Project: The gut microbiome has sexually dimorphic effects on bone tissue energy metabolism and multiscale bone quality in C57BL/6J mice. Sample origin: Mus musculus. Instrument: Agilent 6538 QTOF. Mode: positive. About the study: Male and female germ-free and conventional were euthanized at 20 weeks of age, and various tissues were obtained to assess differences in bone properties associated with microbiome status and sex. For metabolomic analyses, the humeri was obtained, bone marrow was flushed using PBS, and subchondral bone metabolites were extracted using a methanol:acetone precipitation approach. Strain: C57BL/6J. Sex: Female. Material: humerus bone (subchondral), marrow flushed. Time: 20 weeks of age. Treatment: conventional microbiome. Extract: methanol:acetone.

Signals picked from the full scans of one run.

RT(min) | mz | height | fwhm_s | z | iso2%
21.48 | 144.058 | 1.1e3 | 10 | - | -
21.51 | 128.069 | 1.2e3 | 15 | - | -
21.51 | 116.102 | 1.2e3 | 10 | - | -
21.51 | 128.956 | 1.2e3 | 15 | - | -
21.53 | 100.956 | 4.7e3 | 14 | - | -
21.53 | 137.962 | 1.4e3 | 33 | - | -
21.55 | 258.247 | 1.3e3 | 15 | - | -
21.58 | 166.133 | 1.1e3 | 11 | - | -
21.58 | 144.062 | 9.2e2 | 5 | - | -
21.60 | 115.960 | 1.1e3 | 15 | - | -
21.62 | 262.918 | 1.2e3 | 11 | - | -
21.64 | 148.105 | 1.8e3 | 10 | - | -
21.67 | 126.961 | 1.8e3 | 42 | - | -
21.67 | 111.940 | 1.7e3 | 19 | - | -
21.71 | 161.101 | 1.4e3 | 10 | - | -
21.73 | 337.870 | 8.5e2 | 7 | - | -
21.78 | 156.135 | 1.1e3 | 11 | - | -
21.80 | 100.953 | 6.8e3 | 20 | - | -
21.83 | 126.965 | 1.8e3 | 12 | - | -
21.83 | 308.853 | 1.5e3 | 10 | - | -
21.87 | 226.173 | 1.1e3 | 29 | - | -
21.87 | 116.102 | 1.0e3 | 12 | - | -
21.92 | 259.108 | 1.5e3 | 42 | - | -
21.94 | 334.879 | 2.6e3 | 15 | - | -
21.96 | 283.833 | 3.3e3 | 22 | - | -
21.96 | 565.788 | 1.6e3 | 12 | - | -
21.96 | 267.113 | 1.5e3 | 61 | - | -
21.96 | 511.743 | 1.3e3 | 8 | - | -
21.96 | 319.219 | 1.0e3 | 29 | - | -
21.98 | 215.139 | 1.4e3 | 10 | - | -
21.98 | 331.204 | 1.3e3 | 11 | - | -
22.01 | 250.900 | 4.5e3 | 23 | - | -
22.01 | 536.769 | 2.0e3 | 18 | - | -
22.01 | 297.164 | 1.8e3 | 53 | - | -
22.01 | 249.904 | 1.7e3 | 23 | - | -
22.01 | 538.769 | 1.5e3 | 10 | - | -
22.03 | 437.183 | 4.1e3 | 14 | - | -
22.03 | 368.811 | 2.2e3 | 14 | - | -
22.03 | 215.083 | 1.7e3 | 72 | - | -
22.03 | 453.786 | 1.6e3 | 16 | - | -
